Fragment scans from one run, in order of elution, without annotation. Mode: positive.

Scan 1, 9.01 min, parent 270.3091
95.0172 100
200.0697 90
85.1024 84
109.1018 82
155.0577 68
235.2069 68
112.0379 66

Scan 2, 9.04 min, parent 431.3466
98.9844 100
431.3522 55
429.2789 29
165.0928 11
267.1702 11
429.3691 9
195.1033 8
429.3237 6
415.2420 6
83.0836 6
161.1000 6
207.1147 6
151.1546 5
227.2247 5
411.3606 5
165.0562 5
217.1114 5
203.1024 4
95.0855 4
112.0470 4
137.0590 4
150.0233 4
397.3572 4
167.0737 4

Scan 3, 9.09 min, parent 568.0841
310.3102 100
565.5667 99
282.2796 91
566.5699 38
311.3123 33
299.3062 29
283.2823 24
327.3359 17
281.2930 16
309.3240 15
328.3355 6
300.3085 5
117.0910 4

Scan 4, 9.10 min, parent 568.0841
310.3116 100
565.5685 100
282.2789 96
566.5671 51
299.3070 33
283.2826 30
327.3337 23
311.3119 19
281.2973 17
309.3266 16
300.3034 9
117.0902 6

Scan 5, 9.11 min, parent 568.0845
565.5668 100
282.2794 70
310.3095 56
566.5686 43
299.3045 15
309.3263 15
311.3115 15
327.3376 14
281.2956 12
283.2813 11
117.0917 6
328.3412 6
175.1309 5

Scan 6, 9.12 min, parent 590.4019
587.5451 100
588.5491 32
590.4028 21
117.0950 13
157.1037 9
311.3007 9
588.3888 9
516.8635 9
588.4254 9
229.0987 7
190.9114 7
543.3165 7
587.3021 7
305.8713 6
566.3121 6
98.9837 5
191.0935 5
255.0616 5
340.2302 5
421.1990 5
87.0534 5
500.3372 5
587.4036 5
215.1382 5
256.1540 5
292.2006 5
390.2464 5
475.1835 5
523.4779 5
405.3158 5
159.0786 4
586.1666 4
310.3099 4

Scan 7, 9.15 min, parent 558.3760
558.3785 100
556.5323 86
124.0879 80
87.0438 55
556.3776 43
190.8995 38
186.1234 33
200.1208 31
521.9357 31
175.1300 30
207.0966 29
125.0751 28
393.2017 26
262.8344 25
308.2946 24
158.0824 23
226.0616 23
346.1104 23
447.2818 23
511.3791 23
539.4734 23
117.0878 22
160.1105 22
135.0902 21
278.2184 21
556.4545 21
282.2772 20
503.3375 20
131.0731 19
253.2710 17

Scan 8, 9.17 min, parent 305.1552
305.1576 100
78.9546 11
181.1065 11
303.1296 10
114.0626 8
140.0669 8
259.0855 7
199.1655 6
230.9800 6
85.1024 6

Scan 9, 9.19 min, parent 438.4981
98.9835 100
438.5011 39
116.9933 6

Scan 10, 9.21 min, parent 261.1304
261.1307 100
90.9811 11
251.9063 9
124.0360 8
191.1356 7
230.9628 6
258.9880 5

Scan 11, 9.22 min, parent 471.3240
471.3274 100
365.1217 11
123.0804 9
361.2101 9
425.2525 8
469.2673 7
159.0253 6
469.3214 6
283.2682 6
362.2833 6
425.3354 6
349.0394 5
406.2204 5
427.2011 5
469.4562 5

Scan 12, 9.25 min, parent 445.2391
445.2388 100
443.3338 47
399.2485 11
175.1377 7
431.0045 6
400.2368 5
191.1068 5
82.9426 5
149.0955 5
121.1017 5
359.0316 5
443.2064 5
425.1866 4
401.2529 4
217.1111 4
342.2007 4

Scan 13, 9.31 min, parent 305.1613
305.1576 100
243.1369 13
211.9944 8
259.8977 6
262.8308 5

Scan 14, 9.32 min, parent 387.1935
387.1967 100
385.2540 14
206.1668 9
339.3482 8
385.3440 8
238.1197 8
304.3095 7
341.1922 7
283.2509 7
80.9468 6
241.2438 6
251.2337 4
324.3250 4

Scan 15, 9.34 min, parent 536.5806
536.5772 100
282.2794 41
283.2863 14
284.3010 5
311.2984 5
281.2924 5
479.2576 5
285.2933 4
298.2802 4
253.2865 3
298.8784 3
299.3071 3
171.0422 3
300.3019 3
88.0462 3
353.1119 3
533.3138 3
479.3240 3
87.0470 2
282.8775 2
200.2046 2
369.2226 2
479.2059 2
533.4086 2
199.9043 2
328.3423 2
371.0926 2
521.4045 2
534.5697 2
282.2254 2
284.2665 2
500.2713 2
299.2614 2
516.2390 2
534.4462 2

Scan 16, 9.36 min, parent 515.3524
515.3572 100
390.7828 9
513.3707 8
238.1385 7
249.1870 7
133.0899 7
513.3425 6
307.1151 6
469.3675 6
512.5256 6
118.9980 5
266.1594 5
267.0524 5
113.0949 5
439.8559 5
85.1036 5
283.2544 5
471.2861 5
512.4524 5
240.2643 4
198.2213 4
513.5008 4
344.7745 3

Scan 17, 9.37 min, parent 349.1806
89.0601 100
261.0890 89
347.1604 86
307.0516 83
137.0226 69
280.2815 69
147.1120 66
181.9411 51

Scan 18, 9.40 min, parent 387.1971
387.1983 100
341.1955 22
385.2590 15
97.0647 14
385.2973 10
109.0622 9
161.1376 8
385.3307 7
385.2313 7
114.0894 7
368.3739 6
371.2224 6
342.1964 6
245.2265 5
372.2309 5
89.0563 5
304.2941 5
368.0504 5
147.1041 5
188.9150 4
366.1339 4

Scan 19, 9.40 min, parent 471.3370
471.3301 100
469.3517 7
442.8892 6
468.1775 5
303.8341 5
235.2067 5
244.8424 5
454.3106 4
251.0506 4
226.1467 4
425.2834 4
468.4737 4
469.4044 4
187.0369 3

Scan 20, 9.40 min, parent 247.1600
124.0868 100
206.1397 14
123.9671 9
125.0811 8
148.0506 8
148.0756 7
149.0996 6
162.0414 6
189.1091 6

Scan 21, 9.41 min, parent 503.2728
501.3035 100
457.2630 93
500.5183 76
176.1327 69
443.2313 69
266.1068 67
228.9404 64
189.0944 60
484.2073 60
170.9751 57
442.4455 57
458.2766 57
124.0863 52
231.1361 52
501.3730 52
501.5152 50
80.9476 48
500.4426 45
151.0327 43
381.3013 43
263.1587 40
339.2163 40

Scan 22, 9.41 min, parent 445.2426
445.2393 100
443.3355 24
443.3008 23
399.2334 8
341.1938 8
231.2473 8
236.1999 7
431.0857 7
312.1567 7
137.0959 6
413.2998 5
228.9804 4
324.1617 4
402.3691 4
249.9827 4
364.1801 4
429.1001 4
141.0483 3
293.2030 3
390.0644 3

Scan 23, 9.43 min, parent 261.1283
261.1310 100
231.0279 20
259.1180 6
244.1697 5

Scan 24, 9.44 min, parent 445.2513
443.3285 100
400.2317 23
361.3116 22
337.1300 21
177.1120 20
110.0349 19
90.9749 18
442.2786 16
264.1919 16
385.2432 15
327.2528 13
343.2018 13
397.6614 13

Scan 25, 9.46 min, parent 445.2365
445.2406 100
443.3374 76
443.2919 55
359.0337 20
399.2377 15
376.3096 10
388.6586 9
168.0757 8
255.2328 7
327.2223 7
149.0453 7
203.1817 7
373.1487 6
283.1528 5
442.3398 5

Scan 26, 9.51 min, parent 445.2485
443.3313 100
443.2939 63
442.3674 14
246.7643 13
399.2332 13
343.2045 12
374.9775 10
442.4128 10
149.0670 10
314.1105 10
101.0733 10
389.2590 10
95.0868 9
359.0198 9
183.0663 8
261.0128 8
428.2697 8
356.3312 7
205.1225 7
399.1791 6

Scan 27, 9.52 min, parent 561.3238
559.3870 100
561.3219 62
282.2806 20
559.5139 18
310.3033 17
513.4326 6
117.0930 5
200.0870 5
282.2564 5
391.0980 5
98.9889 4
99.0781 4
444.3009 4
177.1626 4
87.0466 4
124.0854 4
167.0677 4
208.9125 4

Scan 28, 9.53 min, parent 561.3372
559.3791 100
310.3130 39
282.2806 37
559.5274 27
559.4579 19
99.0781 15
558.3947 14
308.3153 10
541.3853 10
554.9291 10
309.3282 10
159.8404 9
515.3193 9
124.0826 9
210.1558 8
395.2304 8
433.4892 7
366.3717 7
284.2101 7
558.5708 7
133.1013 7
501.3145 7
537.8727 7
559.2660 7
265.2506 6
327.3297 6
125.0703 6
355.1743 6
559.5916 6
299.3117 5
514.3591 5
181.1669 5
385.2335 5
95.0825 5
559.3193 5
283.2779 5

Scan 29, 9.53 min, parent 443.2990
443.2968 100
441.3132 72
87.0427 70
399.2278 61
119.0889 38
272.9137 32
203.1045 31
424.2968 31
107.9660 30
135.9981 30
276.9272 26
321.7389 24
268.9790 21
397.0559 21
400.2364 20
156.1365 19
357.1807 18

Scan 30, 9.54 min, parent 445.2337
443.2978 100
443.3324 90
399.2423 61
147.0025 23
425.3015 23
282.7265 20
149.1303 19
161.8632 19
443.2094 19
353.2223 18
261.0147 16
280.8499 15
223.0599 14
239.1492 14
366.6608 13
443.1397 12

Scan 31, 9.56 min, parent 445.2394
445.2411 100
443.3272 31
443.2972 25
341.1929 10
442.3784 8
399.2360 8
312.9519 7
305.1540 7
401.2401 7
360.0385 6
119.0841 6
428.1968 6
442.7415 6
290.1365 5
233.0800 5
382.3053 5
275.1297 5
443.1803 5
338.3766 4
380.4594 4
442.9974 4

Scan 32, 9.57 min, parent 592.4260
592.4224 100
589.3907 21
310.3095 17
589.9489 13
355.0692 11
590.5383 11
109.0933 10
327.3345 10
87.0440 9
528.9570 9
586.2047 9
337.2261 9
589.8518 9
117.0807 9
203.1339 8
437.1924 8
365.2509 8
535.3224 8
80.9431 8
327.2937 8
267.2696 7
290.8348 7
197.0659 7
279.1273 7
571.4954 7
590.3865 7
156.1051 7
273.1783 6
285.2574 6
227.2089 6
268.2745 6
283.2680 6
284.2725 6
161.9955 6
312.2878 6

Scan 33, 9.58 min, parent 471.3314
471.3272 100
159.0820 8
171.1307 8
426.8061 7
469.0295 7
283.2637 7
469.3891 7
469.3080 6
425.2745 6
468.5346 6
469.1784 5
469.4330 5
287.1826 5
468.3210 5
338.0644 4

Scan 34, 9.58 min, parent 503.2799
503.2792 100
457.2676 12
501.3755 11
501.3413 10
179.0909 8
139.0070 7
444.3105 7
357.2082 7
459.2839 6
501.4663 6
104.1324 6
247.2040 6
411.2676 6
460.2896 6
500.3239 6
485.3468 5
135.1197 5
416.2560 5
463.3563 5
416.3515 5
501.3049 5
453.7162 4

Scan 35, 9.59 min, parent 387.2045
385.2552 100
283.1551 40
177.1111 30
173.0472 28
222.0998 25
217.0380 22
341.1952 21
341.1488 20
385.2156 19
385.3566 17

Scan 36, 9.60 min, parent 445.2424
445.2406 100
443.3000 28
443.3321 26
399.2290 9
400.2432 7
371.2214 5
140.0450 5
427.2403 5
177.1165 5
99.0403 4
353.1510 3
426.3853 3
186.8900 3
443.3793 3
155.0289 3
400.7141 3
442.1254 3
359.0314 2
397.2609 2
427.3611 2
442.2529 2
443.1526 2

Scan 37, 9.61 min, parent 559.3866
559.3859 100
557.3679 35
87.0450 24
515.2977 18
145.0833 18
556.3560 18
124.0855 15
125.0721 15
146.0906 15
286.8132 15
556.5654 14
557.3145 14
120.9955 13
283.2674 12
226.1210 12
147.1120 11
557.2308 11
132.0987 11
388.2368 11
516.1543 11
467.8864 10
279.1372 10
320.2149 10
554.8046 10
381.3286 10
384.9657 10
403.3646 10
280.2585 9
407.2994 9
507.9859 9
556.5300 9
325.2695 9
557.8488 9
557.2699 8
557.4697 8

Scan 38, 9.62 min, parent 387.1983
387.1972 100
385.2899 15
385.2472 13
133.0797 11
332.3604 10
341.1978 9
80.9450 8
382.1459 6
148.1244 5
342.1888 4
284.2403 3
342.7895 3

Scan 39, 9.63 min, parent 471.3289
471.3253 100
468.5419 8
406.2616 5
174.1282 5
134.0708 4
151.0735 4
440.6521 4
178.1091 4
210.1950 3
427.2680 3
310.2049 3
284.8117 3
468.3531 3

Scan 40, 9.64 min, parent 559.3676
556.4343 100
513.7515 84
124.0866 78
556.3807 70
557.4377 62
387.1609 57
515.3198 54
169.0777 44
311.2985 44
557.3483 44
145.0784 43
311.1930 43
124.0615 41
206.1077 41
556.3280 41
87.0446 40
117.0914 40
399.2392 40
557.2574 37
207.2133 35
363.9799 35
363.0539 33
490.4545 33
517.3397 33
192.8969 32
308.2912 30
262.1749 29
556.9992 29
388.1313 25
557.2933 25

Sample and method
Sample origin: Homo sapiens
Acquired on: maXis
Study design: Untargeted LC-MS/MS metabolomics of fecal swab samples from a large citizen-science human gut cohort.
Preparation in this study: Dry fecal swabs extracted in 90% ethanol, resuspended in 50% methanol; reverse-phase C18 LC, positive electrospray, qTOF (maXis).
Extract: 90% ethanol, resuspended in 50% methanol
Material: feces
Title: AmericanGut3K dataset
